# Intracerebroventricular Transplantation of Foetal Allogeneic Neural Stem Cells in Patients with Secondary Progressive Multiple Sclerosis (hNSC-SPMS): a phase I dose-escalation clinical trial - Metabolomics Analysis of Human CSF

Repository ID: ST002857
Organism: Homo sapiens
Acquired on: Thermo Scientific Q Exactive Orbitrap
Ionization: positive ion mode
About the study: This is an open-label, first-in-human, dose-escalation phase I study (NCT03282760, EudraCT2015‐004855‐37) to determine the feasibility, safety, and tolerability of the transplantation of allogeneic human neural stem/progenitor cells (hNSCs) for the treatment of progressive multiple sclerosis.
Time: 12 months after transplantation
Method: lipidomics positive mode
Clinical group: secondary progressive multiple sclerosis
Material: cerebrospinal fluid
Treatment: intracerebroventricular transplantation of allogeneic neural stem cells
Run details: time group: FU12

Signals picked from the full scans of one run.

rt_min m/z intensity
1.91 150.0443 6.4e5
1.91 168.0548 5.8e5
1.91 271.0481 5.4e5
1.91 268.9780 5.4e5
1.91 302.0569 5.4e5
1.91 266.0692 4.5e5
1.91 179.8772 4.5e5
1.91 212.0806 4.4e5
1.91 213.0607 4.3e5
1.91 192.0911 4.2e5
1.91 267.0342 4.0e5
1.91 250.0554 3.2e5
1.91 229.0187 3.2e5
1.91 286.0991 3.2e5
1.91 284.0293 3.1e5
1.93 494.1722 6.5e6
1.93 477.1460 2.2e6
1.93 237.0790 1.5e6
1.93 540.1234 6.8e5
1.93 479.1423 5.6e5
1.93 343.0890 4.5e5
1.93 265.0888 3.2e5
1.93 522.2039 3.1e5
1.95 489.1069 3.3e5
1.95 745.2179 3.1e5
1.97 480.1567 3.8e7
1.97 484.1514 9.6e5
1.97 489.1455 9.5e5
1.97 545.1201 6.9e5
1.97 486.1450 5.8e5
1.97 341.0165 5.6e5
1.97 475.0942 5.2e5
1.97 546.1215 4.4e5
1.97 391.0902 3.2e5
1.97 605.1780 3.1e5
2.00 505.1770 6.5e6
2.00 415.0362 2.7e6
2.00 403.1269 1.5e6
2.00 523.1851 1.2e6
2.00 507.0950 9.5e5
2.00 431.0677 9.5e5
2.00 359.0283 7.6e5
2.00 547.2241 5.7e5
2.00 433.1377 5.0e5
2.00 487.1666 3.7e5
2.00 420.1532 3.6e5
2.00 449.0792 3.5e5
2.02 690.1399 1.3e6
2.06 628.1940 1.3e8
2.06 669.2202 1.5e7
2.06 611.1676 5.3e6
2.06 633.1492 5.0e6
2.06 593.1572 3.5e6
2.06 673.2171 1.1e6
2.06 614.1667 8.0e5
2.06 642.2092 4.8e5
2.08 558.1352 1.4e6
2.08 524.3709 4.1e5
2.12 695.3571 5.5e5
2.14 654.3307 2.0e6
2.14 637.3042 1.7e6
2.14 614.1429 9.1e5
2.14 149.0231 7.5e5
2.16 371.1008 2.7e8
2.16 554.1754 2.1e8
2.16 537.1490 4.7e7
2.16 355.0694 3.9e7
2.16 519.1385 2.2e7
2.16 595.2017 1.4e7
2.16 559.1309 1.2e7
2.16 568.1909 8.5e6
2.16 415.1269 7.6e6
2.16 315.0926 5.1e6
2.16 375.0930 3.3e6
2.16 503.1071 2.5e6
2.16 224.0669 1.2e6
2.16 316.0921 1.0e6
2.16 317.0890 7.4e5
2.16 147.0656 6.6e5
2.16 341.0527 5.2e5
2.16 359.0622 3.7e5
2.16 125.0999 3.2e5
2.18 582.2065 4.3e6
2.18 575.1045 2.9e6
2.18 523.1331 6.3e5
2.18 579.1024 3.2e5
2.20 632.1707 1.9e6
2.20 353.2661 1.3e6
2.20 523.0971 1.3e6
2.20 635.1271 9.2e5
2.20 595.1365 9.2e5
2.20 618.1008 9.2e5
2.20 313.2731 8.2e5
2.20 583.1542 5.6e5
2.20 331.2836 4.7e5
2.20 371.3152 3.1e5
2.24 702.2125 2.4e7
2.24 743.2388 5.5e6
2.24 707.1676 9.3e5
2.24 667.1761 3.8e5
